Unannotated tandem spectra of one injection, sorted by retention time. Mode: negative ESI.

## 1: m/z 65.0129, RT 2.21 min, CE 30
64.005 <2%>
64.944 <1%>
65.013 <100%>

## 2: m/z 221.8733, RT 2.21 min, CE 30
61.987 <60%>
159.885 <100%>
221.873 <4%>

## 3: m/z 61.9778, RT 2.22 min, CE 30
61.987 <100%>

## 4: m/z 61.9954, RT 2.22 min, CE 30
61.987 <100%>

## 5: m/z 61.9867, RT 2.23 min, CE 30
61.987 <100%>

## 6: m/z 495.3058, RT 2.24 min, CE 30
61.987 <100%>
432.308 <3%>

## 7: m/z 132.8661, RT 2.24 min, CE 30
60.464 <2%>
69.418 <2%>
69.814 <2%>
99.560 <2%>
102.416 <2%>
132.866 <100%>

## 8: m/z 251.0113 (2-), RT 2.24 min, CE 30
61.987 <62%>
79.956 <100%>
80.964 <4%>
188.902 <14%>
199.973 <4%>
203.521 <13%>
211.033 <72%>
251.011 <52%>
342.109 <13%>
421.060 <10%>
422.066 <14%>

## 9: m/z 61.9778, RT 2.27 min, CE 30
61.987 <100%>

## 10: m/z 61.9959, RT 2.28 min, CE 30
61.987 <100%>

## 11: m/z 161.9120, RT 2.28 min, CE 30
61.987 <33%>
115.919 <100%>
161.912 <26%>

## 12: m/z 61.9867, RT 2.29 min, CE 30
61.987 <100%>

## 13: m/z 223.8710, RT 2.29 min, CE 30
61.987 <66%>
161.883 <100%>

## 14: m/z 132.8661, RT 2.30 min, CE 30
103.124 <2%>
117.898 <2%>
132.866 <100%>

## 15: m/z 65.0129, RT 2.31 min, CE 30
64.005 <2%>
65.013 <100%>

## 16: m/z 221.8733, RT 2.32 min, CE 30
61.987 <58%>
159.885 <100%>
200.765 <4%>
221.872 <4%>

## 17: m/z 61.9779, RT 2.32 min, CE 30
61.987 <100%>

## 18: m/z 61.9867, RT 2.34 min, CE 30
61.987 <100%>

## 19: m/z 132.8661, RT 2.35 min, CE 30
64.812 <1%>
72.799 <1%>
80.848 <1%>
132.866 <100%>

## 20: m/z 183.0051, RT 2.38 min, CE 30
112.984 <100%>
139.075 <86%>
180.009 <45%>

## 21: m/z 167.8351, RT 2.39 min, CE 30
132.866 <100%>
167.835 <23%>

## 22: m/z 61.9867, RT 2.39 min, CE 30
61.987 <100%>

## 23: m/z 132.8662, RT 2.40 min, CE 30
51.840 <1%>
105.977 <1%>
118.115 <1%>
132.866 <100%>

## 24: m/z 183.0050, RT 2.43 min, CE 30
68.994 <49%>
85.039 <68%>
112.984 <59%>
121.049 <50%>
127.162 <49%>
139.075 <100%>
147.028 <78%>
183.007 <47%>

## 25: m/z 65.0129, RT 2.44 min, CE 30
51.441 <1%>
57.363 <1%>
65.013 <100%>

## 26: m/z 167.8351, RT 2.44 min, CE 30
132.866 <100%>
167.835 <22%>

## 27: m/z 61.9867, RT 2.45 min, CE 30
61.987 <100%>

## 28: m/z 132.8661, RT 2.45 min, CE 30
98.390 <1%>
100.067 <1%>
132.866 <100%>

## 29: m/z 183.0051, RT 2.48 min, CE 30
68.994 <65%>
112.984 <100%>
155.881 <51%>

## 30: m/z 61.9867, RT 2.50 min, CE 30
61.987 <100%>

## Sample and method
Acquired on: Thermo Q Exactive Plus Orbitrap
Run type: pooled QC
Method: HILIC, negative mode
This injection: material: Jejunum
Data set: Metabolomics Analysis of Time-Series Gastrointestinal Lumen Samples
